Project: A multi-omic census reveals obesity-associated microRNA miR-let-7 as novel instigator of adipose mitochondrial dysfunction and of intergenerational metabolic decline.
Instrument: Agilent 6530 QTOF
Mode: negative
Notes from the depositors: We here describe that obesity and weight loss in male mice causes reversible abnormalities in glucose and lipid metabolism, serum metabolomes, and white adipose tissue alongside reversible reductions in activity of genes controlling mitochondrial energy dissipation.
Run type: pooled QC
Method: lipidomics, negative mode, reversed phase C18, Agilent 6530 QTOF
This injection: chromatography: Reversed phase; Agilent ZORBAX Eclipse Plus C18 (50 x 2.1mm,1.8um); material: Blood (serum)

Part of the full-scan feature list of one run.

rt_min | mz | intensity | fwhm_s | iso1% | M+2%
5.88 | 1681.201 | 1.2e3 | 7 | - | -
5.90 | 1026.595 | 2.6e3 | 10 | 57 | -
5.90 | 775.552 | 2.2e3 | 11 | 40 | -
5.90 | 219.009 | 1.5e3 | 8 | - | -
5.91 | 983.016 | 1.2e3 | 14 | - | -
5.91 | 873.619 | 1.2e3 | 8 | - | -
5.92 | 548.443 | 1.6e3 | 6 | - | -
5.92 | 301.009 | 1.2e3 | 8 | - | -
5.92 | 520.911 | 1.1e3 | 6 | - | -
5.93 | 489.396 | 2.6e3 | 7 | 39 | -
5.93 | 365.271 | 1.1e3 | 11 | - | -
5.94 | 475.213 | 1.5e3 | 8 | - | -
5.94 | 1108.600 | 1.3e3 | 7 | - | -
5.95 | 778.620 | 2.5e3 | 7 | 56 | -
5.95 | 740.602 | 1.5e3 | 3 | - | -
5.95 | 736.532 | 1.5e3 | 13 | 59 | -
5.95 | 886.614 | 1.1e3 | 8 | 61 | -
5.96 | 918.623 | 2.5e3 | 7 | 65 | -
5.96 | 838.641 | 2.0e3 | 6 | 54 | -
5.96 | 1114.615 | 1.7e3 | 9 | 67 | -
5.96 | 740.608 | 1.6e3 | 6 | 46 | -
5.96 | 284.272 | 1.5e3 | 54 | - | -
5.96 | 297.247 | 1.2e3 | 13 | - | -
5.96 | 186.046 | 1.1e3 | 11 | - | -
5.96 | 138.025 | 1.1e3 | 23 | - | -
5.96 | 475.218 | 1.4e3 | 6 | - | -
5.96 | 467.413 | 1.2e3 | 22 | - | -
5.96 | 842.582 | 1.2e3 | 9 | - | -
5.97 | 988.550 | 1.4e3 | 4 | - | -
5.97 | 800.627 | 1.3e3 | 7 | 74 | -
5.98 | 976.624 | 2.4e3 | 9 | 71 | 32
5.98 | 906.551 | 2.3e3 | 6 | 56 | -
5.98 | 195.092 | 1.4e3 | 10 | - | -
5.98 | 984.606 | 1.2e3 | 4 | 62 | -
5.98 | 475.405 | 1.1e3 | 4 | - | -
5.99 | 113.075 | 2.1e3 | 8 | - | -
5.99 | 743.753 | 1.3e3 | 6 | - | -
6.00 | 902.604 | 3.1e3 | 5 | - | -
6.00 | 762.543 | 1.2e3 | 18 | - | -
6.00 | 652.519 | 1.2e3 | 5 | - | -
